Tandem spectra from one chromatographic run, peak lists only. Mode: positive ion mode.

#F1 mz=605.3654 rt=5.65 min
89.058 7
119.086 7
133.085 9
153.129 6
166.088 5
171.046 7
207.101 5
207.147 6
213.112 7
215.133 5
227.127 12
233.154 5
245.150 8
277.218 6
307.268 12
321.233 6
344.194 5
365.269 7
429.213 6
438.241 6
500.799 5
543.280 6
584.875 5
585.351 7
585.874 17
587.326 5
601.856 10
602.393 6
602.868 15
603.405 52
603.841 7
605.370 100

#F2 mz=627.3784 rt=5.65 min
89.055 11
91.043 11
118.052 9
121.106 9
133.083 17
149.132 10
165.088 10
177.111 9
181.122 9
197.094 10
215.137 13
248.921 20
251.134 9
258.153 11
280.694 10
281.249 10
288.930 10
307.269 41
321.239 18
353.209 9
391.197 19
425.167 12
455.194 9
523.014 10
542.010 11
600.831 9
611.363 9
613.860 10
623.031 10
624.033 77
624.133 10
624.350 17
624.873 26
625.377 43
625.872 24
627.385 100

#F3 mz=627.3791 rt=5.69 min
89.057 18
121.104 8
133.087 8
137.091 7
147.114 7
171.126 7
175.100 8
177.110 11
199.133 12
201.116 8
215.129 12
221.137 7
243.932 7
293.073 7
295.152 7
307.264 46
308.267 11
353.957 7
365.172 7
415.209 7
415.975 9
537.290 8
542.010 11
607.364 10
615.374 12
622.019 9
623.031 7
623.987 8
624.034 75
624.371 40
624.872 10
625.038 12
625.361 21
625.408 14
625.862 15
627.383 100

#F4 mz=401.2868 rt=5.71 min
97.099 4
100.068 5
113.964 6
115.926 4
115.958 27
117.054 4
159.114 3
160.991 4
176.007 4
185.978 5
206.995 4
214.116 3
252.925 4
254.929 4
262.028 5
265.182 3
282.281 7
293.004 4
295.969 4
316.982 4
325.215 3
329.258 3
329.955 4
348.315 4
355.913 4
357.000 4
366.994 10
368.002 6
377.001 10
381.258 4
381.307 4
390.193 7
392.758 4
399.233 8
399.311 4
401.288 100

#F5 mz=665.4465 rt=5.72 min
81.065 8
89.056 8
101.060 8
123.116 7
127.077 7
133.089 11
215.126 8
221.141 7
227.196 8
228.175 7
229.116 6
293.081 6
301.220 8
307.149 6
307.263 19
318.263 6
337.238 9
393.247 6
421.263 8
423.133 6
467.263 5
490.287 6
504.350 6
533.799 5
580.343 5
647.385 6
655.369 6
659.428 10
660.432 7
661.873 7
662.417 9
662.894 6
663.337 31
663.419 14
663.467 9
665.450 100

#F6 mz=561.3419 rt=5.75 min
89.056 9
95.084 13
109.096 10
133.087 18
171.108 7
175.148 8
177.110 8
187.947 9
192.997 6
221.141 7
245.223 17
246.237 6
257.084 12
263.245 7
277.053 6
280.100 9
307.264 35
308.265 12
341.047 6
351.120 7
406.062 8
407.073 6
424.070 10
518.191 35
519.182 12
536.192 19
538.196 11
541.356 11
543.827 6
558.331 30
558.828 27
559.339 22
559.380 47
559.814 12
559.841 13
561.345 100

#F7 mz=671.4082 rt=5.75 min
93.066 4
133.086 5
147.080 6
185.145 4
199.134 4
215.159 4
237.156 4
249.170 4
250.115 4
263.236 5
277.214 5
292.177 5
305.252 4
307.265 19
325.270 5
329.204 4
350.239 4
450.283 4
466.298 6
478.139 4
511.303 5
584.833 4
618.077 5
633.341 4
651.424 15
651.909 7
653.406 5
656.396 4
668.407 9
668.906 16
669.387 18
669.891 8
671.410 100

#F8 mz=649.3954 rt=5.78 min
89.061 6
93.068 4
95.087 5
133.083 8
135.113 4
147.118 6
171.104 4
177.114 7
215.129 4
241.169 4
277.213 4
307.263 27
308.263 5
321.241 5
323.187 4
356.217 4
393.208 4
394.227 4
493.319 4
494.224 4
498.283 4
538.783 5
629.383 6
629.893 6
633.390 4
637.874 6
645.340 4
645.420 4
645.882 5
646.385 17
646.894 23
647.378 25
647.415 22
647.882 13
649.394 100

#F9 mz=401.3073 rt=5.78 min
111.048 9
115.958 73
125.991 10
133.974 26
144.996 9
145.019 9
163.114 16
183.083 11
189.150 10
191.143 9
197.130 12
202.086 11
249.215 12
265.930 14
272.045 10
274.935 9
277.097 9
277.966 9
282.281 23
299.240 11
314.206 9
318.031 10
327.163 12
331.162 9
348.983 9
355.998 9
365.298 9
366.995 23
367.997 14
368.728 10
371.213 11
373.963 9
378.013 11
383.304 12
395.965 10
401.305 100

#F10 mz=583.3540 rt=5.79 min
89.057 6
99.044 6
111.081 5
120.086 5
133.085 12
165.087 5
173.125 5
227.065 4
239.173 4
245.224 6
263.234 6
269.148 6
307.264 37
308.278 9
309.192 5
311.121 5
321.236 5
337.097 6
343.164 5
347.232 4
440.220 7
449.242 5
467.975 6
543.029 5
558.035 6
563.356 6
563.861 8
571.348 5
571.859 9
580.349 43
580.852 22
581.339 32
581.405 5
581.840 18
583.356 100

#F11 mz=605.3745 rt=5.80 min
89.061 5
99.078 3
133.089 5
137.129 4
139.074 4
160.177 3
196.086 4
201.112 3
207.108 3
227.128 7
245.232 4
249.040 7
263.235 4
307.262 22
308.268 6
317.215 3
409.352 4
423.332 4
427.347 4
453.759 3
498.522 3
501.792 3
524.154 5
537.287 3
571.275 4
580.319 3
585.379 10
585.874 8
601.840 3
602.362 15
602.865 13
603.359 32
603.410 19
603.780 5
603.860 6
605.372 100

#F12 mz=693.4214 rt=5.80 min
81.068 8
89.056 5
125.095 5
133.088 12
143.108 6
161.131 6
185.130 6
202.159 5
215.125 9
249.040 5
267.935 5
288.170 5
305.249 7
307.265 17
309.283 5
313.215 6
321.245 6
337.159 5
361.138 6
439.327 6
503.238 5
507.267 7
620.358 7
673.425 11
673.916 9
674.430 7
680.417 7
682.922 5
684.395 10
689.899 6
690.302 6
690.435 14
690.931 16
691.416 29
691.900 13
693.423 100

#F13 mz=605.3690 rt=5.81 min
89.058 5
133.087 7
171.102 2
177.112 3
188.102 2
215.129 3
221.133 3
227.126 5
245.229 2
249.045 3
263.236 4
307.264 17
308.265 6
309.189 2
321.243 3
337.229 2
387.198 2
409.359 2
426.372 2
427.354 4
445.366 2
476.268 2
584.350 2
585.371 9
585.862 2
586.394 3
587.320 2
589.384 2
593.352 3
602.361 27
602.856 14
603.355 16
603.393 13
603.857 7
605.371 100

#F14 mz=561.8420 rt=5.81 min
81.067 10
87.044 8
89.057 12
97.097 8
193.120 8
205.026 7
233.152 7
245.140 7
258.111 12
263.082 9
263.109 8
263.236 18
307.262 31
308.265 12
309.280 10
321.241 8
323.258 9
343.183 8
399.231 9
400.653 9
493.764 7
503.134 8
525.359 9
525.401 8
541.346 22
543.309 11
544.829 8
549.824 16
558.336 19
558.391 11
558.835 51
559.324 37
559.377 21
560.333 60
561.844 100

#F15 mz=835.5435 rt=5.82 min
184.064 2
205.020 3
215.128 3
219.134 2
233.145 2
268.165 2
278.175 2
323.257 3
327.179 2
397.230 3
413.056 2
415.242 3
463.299 3
506.226 2
575.338 2
579.350 3
604.743 2
666.885 3
700.002 2
719.490 3
737.495 6
757.230 3
758.457 3
765.314 3
801.910 2
808.667 3
831.445 4
831.494 6
832.002 3
832.436 2
832.508 3
832.602 2
833.043 2
833.462 10
833.527 9
835.540 100

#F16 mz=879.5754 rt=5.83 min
123.118 3
133.085 3
142.098 3
177.113 4
215.132 7
253.151 2
269.091 2
289.192 3
307.120 3
307.258 3
459.312 3
461.264 3
463.027 3
475.330 2
492.770 3
497.205 2
558.856 2
581.289 3
582.256 2
697.780 3
715.462 2
722.380 3
772.357 2
781.532 6
786.177 2
857.683 2
875.543 4
875.612 3
876.033 4
876.535 11
876.998 3
877.063 3
877.470 6
877.550 14
877.994 3
879.569 100

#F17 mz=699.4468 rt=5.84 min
101.058 78
133.084 39
161.135 28
177.100 26
183.116 24
190.133 28
193.075 24
209.154 39
214.116 26
216.140 27
225.078 27
239.125 33
293.068 26
326.271 26
337.191 25
347.215 26
354.169 26
365.157 35
369.191 43
417.224 24
419.703 24
453.787 28
457.201 25
479.294 26
533.334 31
588.262 25
605.425 74
606.417 31
621.386 28
644.382 26
681.381 29
687.371 31
696.399 46
697.326 39
697.422 100
697.909 35

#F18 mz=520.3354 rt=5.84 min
81.072 10
86.095 8
89.056 8
93.062 9
104.106 35
125.000 10
125.094 15
130.046 8
130.078 10
157.126 11
178.977 8
179.070 11
184.074 43
215.130 10
217.111 10
221.133 10
225.181 9
240.234 13
308.269 15
309.141 9
357.224 10
418.700 10
430.759 10
450.335 9
467.515 10
475.201 9
483.277 9
501.395 11
513.279 11
517.317 100
517.821 54
518.250 9
518.320 50
518.628 12
518.805 13
520.336 49

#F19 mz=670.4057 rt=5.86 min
85.063 13
89.053 17
127.076 11
139.110 14
147.106 11
149.136 17
178.107 13
205.087 13
215.128 13
273.006 11
274.763 11
277.096 12
307.268 31
318.220 11
323.263 15
327.203 11
335.180 12
352.337 13
371.212 16
477.497 11
481.304 13
520.331 11
588.734 11
591.764 13
594.299 13
645.422 11
651.364 14
659.461 11
666.876 17
666.925 16
667.336 26
667.386 49
667.911 22
668.388 51
668.879 29
670.403 100

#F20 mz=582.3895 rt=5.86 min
109.100 20
113.103 19
125.097 25
133.085 28
137.139 16
145.065 17
149.101 18
177.115 25
179.000 18
190.117 16
215.139 16
263.242 18
277.215 32
283.150 16
307.263 65
308.268 37
323.253 40
324.270 19
407.732 20
410.717 16
430.780 24
432.909 17
508.166 19
544.341 19
553.489 17
562.340 18
563.324 17
564.371 18
565.372 25
571.350 18
579.146 17
579.324 49
579.841 25
580.354 100
580.426 19
580.842 22

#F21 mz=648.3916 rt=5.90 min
83.081 11
89.059 50
123.083 12
141.128 14
189.116 13
195.118 13
211.074 11
215.122 13
225.169 11
245.146 13
261.042 16
277.223 13
279.230 22
323.258 15
327.195 13
353.174 15
354.189 16
363.220 10
367.141 13
371.234 10
379.252 15
466.242 11
488.361 19
489.376 12
496.687 14
575.337 11
582.341 12
598.293 16
615.430 12
627.346 11
645.365 50
645.417 42
645.862 16
646.348 14
646.387 40
648.386 100

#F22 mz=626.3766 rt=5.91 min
133.087 2
212.918 2
225.932 3
227.927 2
269.935 3
285.954 2
307.261 5
323.263 9
331.951 3
456.991 3
477.003 3
541.012 4
615.381 3
622.027 6
623.032 100
623.368 8
623.867 4
624.034 26
624.371 6
626.373 25

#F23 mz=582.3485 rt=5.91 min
89.058 12
89.091 5
109.101 5
133.098 7
156.014 6
161.133 7
169.163 9
193.162 5
205.017 7
219.056 8
227.069 5
249.041 8
267.162 7
279.236 7
283.189 6
297.253 5
307.267 7
318.213 6
321.195 6
323.258 27
324.261 8
344.085 6
407.254 7
452.247 5
498.757 5
545.417 7
549.357 7
570.493 5
571.352 13
579.333 27
579.834 23
580.316 19
580.344 16
582.348 100

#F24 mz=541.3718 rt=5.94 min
89.058 2
101.057 1
109.097 2
121.099 1
125.075 1
133.086 3
135.117 1
153.090 1
157.089 1
160.953 1
162.133 1
171.032 1
183.143 1
189.162 1
212.056 1
227.130 1
235.149 1
275.195 1
279.231 1
307.266 4
323.251 2
326.103 1
335.100 1
343.255 1
395.204 1
417.188 1
487.201 1
490.672 1
505.350 1
516.578 1
533.322 1
538.318 6
538.822 8
539.324 11
539.421 1
541.370 100

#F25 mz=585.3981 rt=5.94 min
87.042 2
89.057 2
91.070 1
133.052 1
133.086 2
135.116 1
146.054 1
161.133 2
173.126 1
177.114 2
181.081 1
205.016 1
219.138 2
221.129 1
227.127 1
279.234 3
297.217 1
307.259 4
317.206 1
323.258 4
327.206 1
337.249 1
353.223 1
421.262 1
425.254 1
502.133 1
578.312 1
582.271 1
582.351 18
582.411 1
582.852 10
583.283 2
583.354 12
583.849 6
585.395 100

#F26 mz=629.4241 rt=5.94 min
89.057 3
105.072 2
125.094 3
131.073 2
135.121 3
139.112 4
145.085 3
155.109 3
160.971 3
177.113 4
213.160 3
215.117 3
249.046 4
279.233 4
307.272 4
323.261 9
328.197 3
341.204 2
343.703 2
351.185 2
363.251 2
381.125 3
427.220 2
451.352 3
456.269 2
481.258 3
591.248 3
611.372 3
611.425 3
612.374 3
618.352 3
626.374 46
626.875 41
627.378 30
627.882 10
629.423 100

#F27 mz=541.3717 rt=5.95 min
83.084 2
95.080 2
105.067 2
129.051 2
149.135 2
163.147 2
189.107 2
227.127 4
253.128 2
261.210 2
268.183 2
275.193 2
283.172 2
307.259 3
308.271 2
311.114 2
323.255 3
324.263 2
335.164 2
345.203 2
349.169 2
363.418 2
371.241 2
383.198 4
481.916 2
507.776 2
519.690 2
525.369 2
527.326 2
529.810 2
538.279 3
538.327 17
538.823 11
539.320 18
539.829 7
541.370 100

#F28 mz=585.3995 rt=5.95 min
89.058 9
101.060 3
125.062 4
125.100 3
133.085 6
145.094 4
177.114 6
181.124 4
188.106 3
194.018 3
215.127 3
227.126 3
227.202 3
230.106 2
279.228 5
284.128 3
307.272 4
323.258 9
324.257 3
373.176 3
381.186 3
410.327 4
425.151 4
429.234 3
432.714 3
438.226 3
446.188 3
505.271 3
558.024 3
569.377 3
582.352 57
582.845 24
583.349 37
583.855 8
585.398 100

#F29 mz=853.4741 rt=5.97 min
89.054 5
133.088 19
189.045 5
215.131 5
227.127 5
271.156 10
275.196 10
307.264 5
312.103 5
313.283 5
323.260 9
334.068 5
372.236 5
386.192 5
393.134 5
459.262 8
471.166 5
499.277 6
507.285 6
509.756 5
535.246 5
583.313 9
603.295 6
661.396 6
682.892 5
683.373 9
685.715 5
706.304 5
797.423 5
838.422 6
849.548 78
850.550 51
851.030 7
851.472 15
851.559 29
853.472 100

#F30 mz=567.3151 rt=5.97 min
105.069 10
107.084 8
109.108 8
115.046 5
121.100 6
124.091 7
125.096 6
132.086 7
133.084 13
140.110 6
144.077 6
177.106 13
207.028 6
208.118 7
258.192 6
266.102 5
293.227 6
323.264 14
325.272 6
365.149 6
366.238 6
379.206 7
393.224 10
398.299 8
399.236 6
418.797 7
421.183 7
423.200 6
428.272 6
440.173 6
525.294 6
546.303 6
549.274 9
564.317 9
565.329 19
567.316 100

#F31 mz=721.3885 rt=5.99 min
87.043 9
121.100 6
125.095 9
145.100 7
171.105 7
177.107 6
184.075 7
215.126 9
285.209 6
289.176 9
307.269 16
323.260 12
331.179 6
336.233 7
351.165 6
355.162 6
377.226 8
407.294 6
415.240 8
425.243 7
439.322 6
559.380 6
590.709 6
618.344 6
671.387 6
705.429 8
711.378 6
717.412 11
717.471 70
717.906 10
718.480 100
718.919 22
719.361 9
719.425 30
719.481 30
721.392 74

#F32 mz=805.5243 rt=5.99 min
109.097 3
133.087 8
141.055 3
174.050 3
199.000 4
199.091 6
201.115 4
233.071 5
237.119 5
241.108 4
276.205 4
288.041 4
307.263 11
471.721 4
481.115 4
498.278 4
515.296 5
594.801 4
602.313 4
669.919 4
719.374 6
757.431 3
765.467 3
774.496 6
780.405 4
785.905 3
786.377 4
787.504 5
801.456 6
801.488 8
802.165 9
802.453 11
803.408 6
803.487 15
803.986 4
805.526 100

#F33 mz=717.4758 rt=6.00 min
87.048 2
121.060 2
133.087 3
175.099 2
177.113 4
195.125 2
199.068 2
199.137 2
227.130 2
233.072 2
305.242 3
307.260 8
323.264 2
327.210 2
335.228 2
341.225 2
386.219 2
403.746 2
419.223 4
477.271 2
560.280 2
618.317 2
676.300 2
679.481 2
699.420 3
699.462 2
701.447 2
708.358 2
714.379 4
714.423 12
714.543 2
714.934 8
715.422 9
715.753 2
715.931 2
717.477 100

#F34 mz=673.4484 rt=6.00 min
109.098 2
145.096 2
147.122 3
159.122 2
161.123 2
177.099 2
177.112 2
193.126 2
194.128 2
211.143 2
215.121 2
222.145 3
227.126 2
237.131 2
275.161 2
307.264 5
308.275 4
309.290 2
323.256 2
356.189 2
371.241 2
375.197 2
425.318 3
466.279 2
467.311 2
468.327 3
570.069 2
655.404 3
657.437 2
657.502 2
663.423 2
670.404 15
670.898 9
671.414 8
671.911 4
673.452 100

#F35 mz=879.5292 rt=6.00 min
125.063 2
133.080 3
143.107 2
177.110 2
192.140 2
195.124 2
199.139 2
215.130 3
231.098 2
277.218 3
301.178 4
317.226 2
328.072 2
328.191 2
391.109 2
399.122 3
469.360 2
479.217 2
581.315 2
644.347 2
693.460 2
694.420 2
697.385 2
709.396 2
780.677 2
841.516 2
854.194 2
866.780 2
875.458 2
875.559 2
876.475 3
876.533 4
877.370 4
877.549 55
878.023 2
879.533 100

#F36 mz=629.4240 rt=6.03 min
87.047 2
89.057 2
119.086 2
131.076 1
133.073 1
157.153 1
161.098 1
187.142 1
202.132 2
225.037 2
233.072 1
253.144 2
279.234 2
287.185 2
291.205 1
307.251 3
308.262 1
309.283 2
323.205 2
331.174 2
335.232 2
351.189 2
355.141 2
393.342 2
457.309 1
526.634 1
549.491 1
585.243 2
625.874 1
626.378 8
626.866 2
627.317 2
627.391 9
627.859 2
627.903 2
629.424 100

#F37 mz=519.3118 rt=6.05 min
109.100 8
121.105 8
123.112 9
151.146 8
178.120 9
182.122 8
184.077 9
189.113 11
215.130 11
227.204 26
228.205 8
245.136 18
269.184 9
307.267 12
311.259 29
388.152 10
395.131 11
411.126 15
413.146 9
431.156 29
433.184 9
436.159 16
439.745 9
440.187 7
442.278 9
449.155 12
454.168 20
472.184 16
481.340 25
482.351 11
516.306 39
516.798 11
517.254 7
517.313 19
517.359 23
519.317 100

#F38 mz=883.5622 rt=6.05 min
97.065 1
128.085 1
133.085 1
155.109 2
215.134 1
227.202 2
228.207 3
229.205 1
235.040 1
249.042 1
293.062 1
315.147 1
320.206 1
351.249 1
426.145 1
437.333 1
583.250 1
590.752 1
628.313 1
800.639 1
810.437 1
835.527 1
866.474 1
879.558 5
879.612 5
879.827 1
880.497 1
880.551 4
880.597 6
880.833 1
881.049 1
881.164 1
881.461 2
881.498 2
881.576 3
883.563 100

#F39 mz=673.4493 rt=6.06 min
87.042 1
133.086 2
227.146 1
249.042 1
263.101 1
289.252 2
293.209 1
299.149 1
299.206 1
303.221 1
307.268 6
313.220 1
337.200 1
355.224 2
363.102 1
366.237 1
372.237 1
375.202 3
409.243 1
415.245 1
417.217 1
437.250 1
466.307 1
466.350 2
485.264 1
617.869 1
634.468 1
635.416 1
635.798 1
636.297 1
656.385 2
670.422 3
670.893 1
671.418 4
671.899 2
673.450 100

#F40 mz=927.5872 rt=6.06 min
89.058 4
145.063 3
151.093 2
184.080 3
196.999 2
211.158 3
218.097 2
227.202 7
357.120 2
369.181 2
395.194 2
445.229 3
449.289 3
475.200 2
540.242 2
576.685 2
601.351 2
601.651 2
632.796 2
647.978 2
685.426 3
807.942 3
863.961 3
885.879 3
892.527 3
906.563 3
908.551 2
918.492 2
923.013 5
923.462 3
923.594 12
924.015 2
924.601 5
925.618 8
926.028 3
927.591 100
